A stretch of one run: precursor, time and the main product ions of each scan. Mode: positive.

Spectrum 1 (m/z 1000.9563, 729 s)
m/z;abundance
631.5632;15
659.5925;4
673.6448;69
675.6601;3
701.6755;100
703.6923;5
983.9313;15
1000.9548;95

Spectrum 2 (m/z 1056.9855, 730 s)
m/z;abundance
195.0359;1
547.4716;2
575.5024;10
601.5172;3
603.5316;5
755.6960;1
757.7036;13
759.7198;10
783.7185;8
785.7351;5
797.7388;1
811.7495;1
1039.9563;3
1056.9849;100

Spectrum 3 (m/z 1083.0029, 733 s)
m/z;abundance
195.0361;1
573.4868;4
587.5032;1
601.5166;15
783.7189;17
785.7345;18
797.7362;1
811.7501;5
1065.9749;4
1083.0004;100

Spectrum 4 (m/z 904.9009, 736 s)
m/z;abundance
561.5598;8
575.5734;3
577.5168;4
603.5331;53
604.5355;38
605.5454;100
605.6182;9
607.5569;4
631.5632;4
633.6511;5
887.7966;6

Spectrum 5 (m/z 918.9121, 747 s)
m/z;abundance
59.0631;16
547.5441;7
561.5607;14
575.5759;44
589.5889;14
603.6060;5
605.6274;4
619.5688;7
619.6366;37
645.6561;4
647.6694;11
831.5851;27
836.6690;4
918.9146;100

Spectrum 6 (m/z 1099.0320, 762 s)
m/z;abundance
575.5017;8
603.5325;18
797.7322;1
799.7506;37
801.7667;4
825.7645;5
827.7802;5
1081.9995;4
1099.0306;100

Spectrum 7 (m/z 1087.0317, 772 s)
m/z;abundance
549.4871;1
563.5018;1
577.5169;16
591.5325;1
603.5297;1
605.5491;2
785.7363;3
787.7507;21
799.7504;1
813.7660;20
1070.0032;2
1087.0317;100

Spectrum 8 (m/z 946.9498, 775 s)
m/z;abundance
59.0631;11
88.0770;5
547.5413;3
561.5591;8
575.5746;31
589.5916;22
591.6045;2
603.6054;27
617.6221;8
631.6323;4
647.6686;14
675.7017;4
929.9169;6
946.9454;100

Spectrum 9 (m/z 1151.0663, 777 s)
m/z;abundance
599.5021;11
601.5163;1
851.7834;3
853.7972;22
855.8149;2
1116.0385;1
1134.0347;10
1151.0635;100

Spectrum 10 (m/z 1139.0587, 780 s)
m/z;abundance
502.2910;1
601.5179;14
629.5499;1
752.5545;1
811.7531;1
813.7672;1
839.7795;19
841.7973;15
1122.0358;4
1139.0625;100

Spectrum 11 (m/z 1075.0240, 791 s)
m/z;abundance
551.5024;8
577.5178;7
579.5358;1
605.5453;2
689.6420;7
773.7364;3
775.7518;12
801.7642;30
829.8016;2
879.7445;1
880.7433;9
1027.8466;1
1075.0321;100

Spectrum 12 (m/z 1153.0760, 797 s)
m/z;abundance
601.5168;15
603.5336;1
629.5489;1
825.7680;1
853.7974;20
855.8135;16
1136.0514;5
1153.0793;100

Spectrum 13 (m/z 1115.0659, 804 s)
m/z;abundance
577.5192;11
591.5323;2
603.5321;1
605.5485;5
813.7676;6
815.7797;21
827.7864;2
841.7991;14
1098.0459;1
1115.0651;100

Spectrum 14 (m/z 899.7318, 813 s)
m/z;abundance
184.0731;10
237.0822;3
599.5019;32
600.5056;66
601.5176;51
602.5209;100
603.5300;4
604.5380;7
714.6483;11
864.7414;4
882.7614;48

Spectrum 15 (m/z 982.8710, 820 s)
m/z;abundance
100.1132;5
184.0738;2
788.6172;21
836.6604;1
839.6419;1
866.6826;1
897.6719;1
897.7081;1
922.5337;1
922.5768;1
922.6443;1
924.6153;1
924.7312;1
982.8778;100

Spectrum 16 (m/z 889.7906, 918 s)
m/z;abundance
59.0631;7
589.5155;2
590.5198;4
604.5406;2
690.6483;3
695.4510;1
703.6553;2
704.6605;25
742.4830;2
782.5714;2
802.5419;1
829.5005;5
853.5640;4
889.7950;100

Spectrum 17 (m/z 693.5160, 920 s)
m/z;abundance
578.5201;100
693.5211;30

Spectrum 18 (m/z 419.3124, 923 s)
m/z;abundance
57.0726;9
71.0874;19
85.1027;12
127.1496;14
149.0237;97
195.0365;34
256.9996;9
275.1670;21
293.1750;15
299.0094;10
314.9861;92
358.9539;19
402.3458;13
419.3138;100

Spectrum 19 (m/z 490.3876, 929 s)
m/z;abundance
100.1125;80
116.9698;13
195.0358;67
196.0398;34
232.9851;9
237.0840;81
238.0872;96
295.1366;19
296.1420;17
432.1148;13
455.3340;11
473.3005;8
473.4172;8
490.3878;100

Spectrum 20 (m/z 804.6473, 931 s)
m/z;abundance
689.6404;100
804.6437;27

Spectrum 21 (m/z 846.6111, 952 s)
m/z;abundance
184.0736;5
575.5016;4
661.6106;100
788.6115;4
846.6213;59

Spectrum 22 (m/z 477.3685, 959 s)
m/z;abundance
59.0630;43
195.0353;28
223.0248;10
269.0361;11
283.2224;9
314.9896;13
345.0925;14
357.0006;11
372.9438;16
372.9729;10
416.9790;19
417.0549;28
460.2779;15
477.3722;100

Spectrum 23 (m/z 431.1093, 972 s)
m/z;abundance
116.9685;17
134.9789;3
195.0364;70
237.0835;100
431.1122;8

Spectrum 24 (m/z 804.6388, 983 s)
m/z;abundance
689.6399;100
804.6439;28

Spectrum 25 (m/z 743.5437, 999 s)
m/z;abundance
287.2409;4
341.3031;5
342.3101;8
602.5174;6
623.3254;3
627.5405;4
628.5381;100
683.3864;5
726.5140;24
743.5466;91

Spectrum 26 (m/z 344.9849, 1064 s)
m/z;abundance
59.0633;4
104.9928;24
180.9782;7
181.0150;23
199.0258;4
225.0066;5
241.0732;4
262.9820;100
328.0815;12
344.9846;77

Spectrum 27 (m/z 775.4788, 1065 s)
m/z;abundance
89.0620;2
133.0847;4
177.1134;3
184.0742;3
221.1353;2
309.1909;1
338.3083;1
339.2888;3
340.2952;4
445.2044;2
660.5944;17
715.4475;9
766.9727;10
775.4847;100

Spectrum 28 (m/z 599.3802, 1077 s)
m/z;abundance
89.0610;5
133.0864;9
177.1142;6
195.0373;1
199.1274;1
221.1375;4
243.1524;1
265.1616;2
295.6921;1
353.2207;2
582.3517;2
590.8644;21
591.3599;1
599.3803;100

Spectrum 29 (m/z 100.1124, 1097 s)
m/z;abundance
53.0418;3
55.0573;100
83.0876;74
100.1138;54

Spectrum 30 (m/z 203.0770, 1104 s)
m/z;abundance
82.9991;100
95.0609;7
101.0093;95
101.9733;8
102.9676;6
111.0048;8
125.0714;12
143.0179;42
143.0554;72
155.0825;9
157.0861;6
161.0650;18
167.0802;15
185.0941;18

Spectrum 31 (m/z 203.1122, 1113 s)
m/z;abundance
82.9990;85
95.0654;9
96.0689;6
101.0093;100
111.0045;18
119.0192;7
125.0691;10
143.0202;34
143.0552;59
155.0811;13
161.0655;15
167.0823;14
185.0929;16
203.1104;25

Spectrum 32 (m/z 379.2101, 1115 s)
m/z;abundance
149.0231;6
154.9345;10
172.9435;5
196.9439;13
214.9544;100
216.9481;5
232.9662;8
256.9654;26
257.0014;15
257.9681;8
258.9619;43
275.0138;5
280.0996;4
318.9967;8

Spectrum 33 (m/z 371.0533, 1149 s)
m/z;abundance
59.0630;49
116.9690;36
195.0361;80
232.9816;14
268.2644;22
268.9565;5
292.8823;9
293.0039;10
310.8892;12
310.9997;15
329.0045;12
353.0463;11
354.2126;7
371.0542;100

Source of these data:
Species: Mus musculus
Material: sciatic nerve
Genotype: wild type
Method: QTOF positive mode
Time: 36 weeks of age
Treatment: high-fat diet (54% kcal lard)
Strain: BKS (C57BLKS/J)
Data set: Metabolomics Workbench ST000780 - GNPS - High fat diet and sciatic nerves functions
